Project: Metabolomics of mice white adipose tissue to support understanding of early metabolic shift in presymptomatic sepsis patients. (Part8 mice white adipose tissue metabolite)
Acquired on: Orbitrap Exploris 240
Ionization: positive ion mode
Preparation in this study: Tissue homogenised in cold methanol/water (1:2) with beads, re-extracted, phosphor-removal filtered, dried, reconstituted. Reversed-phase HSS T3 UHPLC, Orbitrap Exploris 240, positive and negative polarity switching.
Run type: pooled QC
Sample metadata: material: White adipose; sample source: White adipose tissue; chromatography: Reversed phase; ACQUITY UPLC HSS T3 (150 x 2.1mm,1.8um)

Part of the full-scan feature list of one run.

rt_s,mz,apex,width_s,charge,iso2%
341,401.287,8.8e4,3,-,-
342,494.261,4.1e5,3,1,-
342,241.215,2.6e5,3,-,-
342,377.146,2.3e5,3,-,-
342,137.046,1.6e5,3,-,-
342,418.907,1.1e5,3,3,-
342,251.077,1.0e5,3,-,-
342,437.251,4.6e5,3,-,-
342,494.746,3.8e5,3,2,-
342,395.561,2.1e5,3,3,-
343,318.191,8.3e4,3,-,-
343,402.271,8.1e4,3,-,-
344,203.139,6.5e5,3,-,-
344,306.197,2.2e5,3,-,-
344,286.182,2.1e5,3,-,-
344,321.882,1.9e5,3,3,-
344,379.234,8.7e4,3,-,-
344,444.240,7.8e4,2,-,-
344,246.145,4.8e5,3,-,-
344,481.798,1.9e5,3,2,-
344,321.535,1.5e5,3,-,-
344,229.118,9.4e4,4,-,-
345,256.850,7.5e5,3,3,-
345,380.193,3.8e5,3,2,-
345,373.281,2.2e5,3,-,-
345,250.144,7.5e4,10,-,-
346,300.202,3.0e5,3,-,-
346,372.170,2.9e5,3,-,-
346,293.191,2.4e5,3,-,-
346,331.692,1.7e5,3,-,-
346,283.175,1.5e5,4,-,-
346,585.375,1.4e5,3,-,-
346,264.188,1.3e5,3,-,-
346,505.256,1.0e5,3,2,-
346,494.766,8.9e4,3,-,-
347,528.994,1.6e5,3,3,-
347,281.150,1.6e5,3,-,-
347,80.049,6.8e5,10,1,-
347,243.134,4.1e5,3,-,-
347,242.150,4.1e5,3,-,-
347,595.325,2.6e5,3,2,-
347,664.786,1.6e5,3,2,-
347,258.074,1.4e5,3,-,-
347,261.145,1.1e5,3,-,-
347,360.213,1.0e5,3,-,-
347,423.224,1.0e5,3,-,-
347,282.142,7.5e4,3,-,-
347,415.737,7.3e4,3,-,-
348,237.123,8.7e5,3,1,-
348,202.107,7.4e5,3,-,-
348,269.159,4.9e5,5,1,-
348,90.055,4.7e5,3,-,-
348,240.079,3.2e5,2,-,-
348,184.097,2.1e5,3,-,-
348,424.225,9.3e4,3,-,-
348,591.300,9.0e4,2,-,-
348,265.196,9.0e4,3,-,-
349,249.127,3.8e5,3,-,-
349,517.275,1.8e5,3,2,-
349,393.253,1.4e5,3,-,-
349,384.115,1.3e5,3,-,-
349,379.197,1.1e5,3,-,-
349,196.097,8.5e5,3,1,-
349,206.139,3.1e5,5,1,-
349,179.070,2.9e5,3,-,-
349,459.256,1.7e5,3,-,-
349,265.122,1.6e5,3,-,-
349,136.076,9.4e4,4,-,-
350,196.170,2.6e5,4,1,-
350,189.123,2.4e5,3,-,-
350,234.178,2.2e5,3,2,-
350,193.138,2.1e5,3,-,-
350,467.348,1.7e5,3,-,-
350,568.833,1.0e5,3,2,-
350,165.112,9.4e4,6,-,-
351,254.094,1.5e5,3,-,-
351,181.072,1.3e5,3,-,-
351,143.118,8.3e4,3,-,-
351,569.084,8.2e4,3,-,-
351,223.108,3.6e5,3,1,-
351,568.809,2.2e5,3,2,-
351,299.190,2.2e5,3,-,-
351,373.256,1.1e5,5,-,-
351,185.128,8.5e4,3,-,-
351,379.542,8.2e4,3,3,-
352,132.102,3.9e5,3,-,-
352,87.044,1.3e5,7,-,-
352,401.287,1.2e5,3,-,-
352,157.133,1.1e5,3,-,-
353,115.039,8.0e5,3,-,-
353,145.086,2.4e5,3,-,-
353,235.111,2.2e5,3,-,-
353,252.109,1.5e5,5,-,-
353,127.075,1.1e5,7,-,-
353,83.085,8.7e4,4,-,-
353,300.217,7.4e5,3,1,-
353,609.643,2.8e5,3,3,-
353,659.823,2.6e5,4,2,-
353,306.145,9.4e4,3,-,-
354,117.091,1.3e5,6,-,-
354,157.083,1.0e5,4,-,-
354,660.375,9.3e4,2,-,-
355,269.159,4.1e5,3,-,-
355,270.155,2.4e5,3,-,-
355,281.099,2.1e5,3,-,-
355,501.754,2.1e5,2,-,-
355,292.201,1.4e5,3,-,-
355,595.302,1.1e5,3,-,-
355,792.249,9.2e4,3,-,-
355,235.118,8.7e4,3,-,-
355,792.049,7.9e4,3,-,-
355,207.123,7.8e4,2,-,-
355,258.170,4.0e5,3,-,-
355,422.240,1.5e5,3,-,-
355,300.200,1.4e5,3,-,-
355,375.767,1.1e5,3,-,-
355,436.260,8.3e4,3,-,-
356,293.191,6.0e5,3,2,-
356,159.102,3.4e5,3,-,-
356,85.065,3.2e5,3,-,-
356,585.375,2.8e5,3,-,-
356,264.188,2.6e5,2,-,-
356,110.060,2.3e5,3,-,-
356,276.181,1.6e5,3,-,-
356,345.145,1.2e5,3,-,-
357,231.170,7.1e5,3,-,-
357,376.187,2.4e5,3,1,-
357,389.205,2.0e5,3,-,-
357,344.211,2.0e5,3,-,-
357,313.122,1.8e5,4,-,-
357,95.060,1.8e5,5,-,-
357,755.410,1.1e5,3,-,-
358,250.093,7.3e5,3,-,-
358,526.361,4.1e5,3,2,-
358,344.228,3.2e5,3,-,-
358,288.192,2.8e5,3,-,-
358,414.235,2.3e5,3,-,-
358,663.143,1.5e5,3,-,-
358,662.892,1.2e5,3,-,-
358,351.912,1.1e5,3,-,-
358,530.716,8.8e4,3,-,-
358,199.144,8.7e4,3,-,-
358,201.110,1.8e5,3,-,-
358,336.203,1.6e5,3,-,-
358,717.877,8.9e4,3,-,-
358,735.057,8.8e4,3,3,-
359,243.134,8.7e5,3,-,-
359,261.144,6.1e5,3,-,-
359,165.112,2.5e5,3,-,-
359,183.149,1.6e5,3,-,-
359,473.572,1.3e5,3,3,-
359,103.075,9.9e4,4,-,-
359,199.108,7.3e4,5,-,-
360,86.096,4.9e5,3,-,-
360,381.225,3.2e5,2,2,-
360,225.121,2.4e5,3,-,-
360,870.427,2.0e5,2,1,-
360,434.780,2.0e5,3,-,-
360,233.149,1.7e5,3,-,-
360,462.238,1.5e5,3,-,-
360,658.676,9.8e4,3,-,-
360,671.025,8.2e4,4,-,-
360,730.860,7.3e4,3,2,-
360,89.060,6.3e5,3,-,-
360,261.131,3.9e5,3,-,-
360,177.112,3.4e5,3,-,-
360,362.759,1.9e5,3,2,-
360,476.624,1.5e5,3,-,-
360,685.865,1.3e5,3,-,-
360,766.456,1.2e5,3,-,-
360,766.599,1.2e5,3,-,-
360,685.615,1.2e5,3,2,-
360,451.265,1.1e5,3,-,-
360,670.900,1.1e5,3,-,-
360,269.096,1.1e5,3,-,-
360,228.650,1.0e5,3,-,-
360,766.742,1.0e5,3,-,-
360,195.113,9.5e4,3,-,-
360,774.376,8.6e4,3,-,-
361,247.129,6.4e5,3,-,-
361,538.810,4.4e5,3,2,-
361,523.805,3.7e5,3,2,-
361,375.767,1.7e5,3,2,-
361,267.134,1.5e5,3,-,-
361,229.118,9.0e4,3,-,-
361,186.112,7.7e4,5,-,-
361,689.054,7.7e4,3,-,-
362,584.206,6.2e5,3,1,-
362,351.243,4.6e5,4,3,-
362,302.207,1.7e5,3,-,-
362,402.212,1.3e5,3,-,-
362,373.245,1.1e5,3,-,-
362,490.269,1.1e5,3,-,-
362,576.319,7.6e4,3,-,-
362,178.134,7.4e4,3,-,-
362,423.258,8.9e5,3,2,-
362,274.176,2.5e5,3,-,-
362,157.086,1.5e5,2,-,-
362,208.133,1.2e5,7,-,-
362,142.159,1.2e5,3,-,-
363,313.186,3.4e5,4,1,-
363,330.212,1.4e5,5,-,-
363,245.100,9.3e4,66,-,-
364,253.118,6.9e5,3,-,-
364,295.165,5.0e5,3,1,-
364,410.227,3.6e5,3,2,-
364,771.154,3.2e5,3,2,-
364,292.201,1.8e5,3,-,-
364,770.903,1.7e5,3,2,-
364,616.355,1.7e5,3,3,-
364,617.805,1.5e5,3,-,-
364,347.145,1.3e5,3,-,-
364,705.847,8.7e5,3,2,-
364,606.877,5.8e5,3,2,-
364,470.900,5.4e5,3,3,-
364,404.920,3.8e5,3,3,-
364,822.735,3.2e5,3,3,-
364,469.277,2.0e5,3,-,-
364,617.554,2.0e5,3,-,-
364,171.114,8.8e4,4,-,-
365,302.219,6.3e5,3,-,-
365,423.252,6.1e5,2,-,-
365,423.001,5.9e5,3,2,-
365,280.129,5.2e5,3,-,-
365,434.780,2.6e5,4,-,-
365,500.259,2.1e5,3,2,-
365,157.083,2.0e5,6,-,-
365,109.065,8.3e4,5,-,-
365,536.798,8.0e4,3,-,-
365,336.159,7.3e4,3,-,-
366,571.286,4.3e5,3,2,-
366,609.848,4.2e5,3,2,-
366,714.680,3.5e5,3,3,-
366,494.273,3.0e5,3,-,-
366,350.217,2.6e5,3,-,-
366,328.160,1.8e5,3,-,-
366,407.265,1.1e5,3,-,-
366,294.145,4.6e5,3,-,-
366,388.254,2.6e5,3,-,-
366,332.218,1.9e5,3,-,-
366,690.381,1.4e5,4,2,-
366,594.842,1.4e5,3,-,-
366,589.321,1.2e5,3,-,-
366,740.439,7.8e4,3,-,-
367,86.096,7.3e5,2,-,-
367,676.358,4.6e5,3,2,-
367,426.756,3.6e5,3,-,-
367,135.102,3.5e5,7,-,-
367,222.149,3.4e5,3,-,-
367,426.505,3.3e5,3,2,-
367,497.278,3.2e5,4,2,-
367,158.118,2.8e5,5,-,-
367,359.265,2.7e5,3,-,-
367,117.091,2.6e5,6,-,-
367,568.338,2.5e5,3,3,-
367,152.128,8.4e4,6,-,-
368,225.121,6.2e5,5,1,-
368,263.142,4.9e5,3,-,-
368,601.330,3.9e5,3,2,-
368,113.096,3.5e5,5,-,-
368,313.186,3.4e5,3,-,-
368,203.139,2.6e5,4,-,-
368,223.108,1.8e5,3,-,-
368,290.171,1.7e5,3,-,-
368,115.075,1.6e5,4,-,-
368,95.085,1.5e5,7,-,-
368,348.177,1.4e5,2,-,-
368,570.639,1.4e5,3,-,-
368,177.112,1.4e5,4,-,-
368,219.123,7.7e4,4,-,-
368,241.095,7.3e4,3,-,-
368,414.236,4.6e5,3,3,-
368,474.293,2.1e5,3,-,-
368,401.251,1.8e5,3,-,-
368,276.134,1.8e5,3,-,-
368,419.244,1.1e5,3,-,-
368,69.070,1.0e5,3,-,-
369,585.292,8.6e5,3,3,-
369,314.181,7.7e5,3,-,-
369,297.154,5.7e5,3,-,-
369,227.079,2.9e5,3,-,-
369,435.271,2.5e5,2,-,-
369,445.636,2.0e5,7,3,-
369,388.234,1.9e5,3,-,-
369,282.170,1.9e5,3,-,-
369,877.435,1.5e5,3,-,-
369,352.187,1.4e5,3,-,-
369,302.207,1.4e5,3,-,-
369,667.951,1.0e5,6,2,-
369,405.777,8.2e4,3,-,-
369,320.162,7.9e4,5,-,-
370,229.155,6.0e5,4,1,-
370,368.229,5.5e5,3,-,-
370,387.272,4.7e5,3,-,-
370,302.219,4.1e5,3,-,-
370,295.165,3.3e5,3,-,-
370,721.411,1.8e5,3,-,-
370,387.296,1.4e5,3,-,-
370,336.232,1.4e5,3,-,-
370,179.128,1.3e5,4,-,-
370,819.411,1.3e5,4,-,-
370,716.073,1.1e5,3,-,-
370,568.292,9.9e4,3,-,-
370,685.395,9.4e4,3,-,-
370,334.479,8.4e4,6,-,-
370,532.061,7.4e5,3,-,-
370,612.665,6.5e5,3,3,-
370,574.617,4.5e5,2,3,-
370,827.407,2.5e5,3,3,-
370,715.738,2.3e5,3,-,-
370,546.609,1.9e5,3,3,-
370,726.052,1.8e5,3,3,-
370,544.788,1.6e5,3,-,-
370,669.714,1.4e5,3,-,-
370,96.159,1.3e5,3,-,-
370,184.144,9.2e4,5,-,-
370,670.397,8.5e4,3,-,-
370,334.730,8.1e4,5,-,-
371,209.138,4.2e5,3,-,-
371,144.065,2.6e5,3,-,-
371,541.650,2.2e5,3,-,-
371,177.076,8.8e4,3,-,-
371,433.791,7.9e4,5,-,-
372,410.719,6.1e5,3,2,-
372,166.086,3.3e5,3,-,-
372,274.176,2.1e5,3,-,-
372,296.158,1.9e5,3,-,-
372,473.271,1.5e5,2,-,-
372,185.128,1.4e5,6,-,-
372,954.807,1.4e5,3,2,-
372,332.127,1.1e5,3,-,-
372,289.116,1.0e5,3,-,-
372,639.210,5.7e5,3,3,-
372,569.312,5.2e5,3,2,-
372,548.182,4.4e5,3,-,-
372,636.874,4.3e5,3,3,-
372,548.325,3.8e5,3,-,-
372,766.852,3.6e5,3,-,-
372,548.039,3.6e5,3,-,-
372,767.052,3.4e5,3,-,-
372,764.249,3.0e5,3,-,-
372,546.180,3.0e5,4,-,-
372,546.037,2.9e5,3,-,-
372,767.252,2.8e5,3,-,-
372,639.044,2.8e5,3,3,-
372,636.708,2.6e5,3,3,-
372,171.115,2.4e5,3,-,-
372,449.795,2.4e5,3,-,-
372,546.322,2.1e5,5,-,-
372,766.651,2.1e5,3,-,-
372,479.785,2.0e5,4,-,-
372,764.449,1.9e5,3,-,-
372,479.660,1.8e5,3,-,-
372,462.890,1.7e5,2,3,-
372,548.468,1.7e5,3,-,-
372,373.245,1.7e5,3,-,-
372,764.048,1.6e5,3,-,-
372,477.908,1.6e5,3,-,-
372,958.314,1.5e5,3,2,-
372,109.101,1.4e5,3,-,-
372,767.453,1.4e5,5,-,-
372,641.547,1.2e5,3,3,-
372,480.036,1.2e5,4,-,-
372,402.235,7.4e4,3,-,-
373,457.254,5.0e5,3,3,-
373,394.197,4.2e5,3,-,-
373,407.265,3.2e5,3,-,-
373,593.345,3.2e5,3,3,-
373,374.238,2.9e5,4,-,-
373,472.240,2.7e5,3,-,-
373,357.212,1.9e5,4,-,-
373,73.065,1.9e5,3,-,-
373,305.157,1.7e5,3,-,-
373,173.081,1.6e5,2,-,-
373,479.910,1.4e5,4,-,-
373,607.676,1.2e5,3,-,-
373,190.107,1.1e5,3,-,-
373,641.378,9.0e4,3,3,-
374,535.064,8.7e5,3,2,-
374,534.813,7.9e5,3,2,-
374,712.748,5.0e5,3,3,-
374,647.397,2.8e5,3,3,-
374,550.322,2.8e5,3,-,-
374,432.281,1.7e5,2,-,-
374,550.041,1.6e5,3,-,-
374,428.253,1.5e5,3,-,-
374,866.898,1.2e5,3,-,-
374,550.184,1.1e5,4,-,-
374,506.614,1.1e5,3,-,-
374,481.412,1.0e5,4,-,-
374,250.681,3.0e5,3,-,-
374,451.266,1.6e5,3,-,-
374,312.153,1.6e5,3,-,-
374,580.732,1.6e5,3,-,-
374,725.663,1.3e5,3,2,-
374,725.913,1.3e5,2,-,-
374,577.928,1.1e5,3,-,-
374,722.415,1.1e5,3,-,-
374,304.187,9.6e4,4,-,-
374,580.531,8.9e4,3,-,-
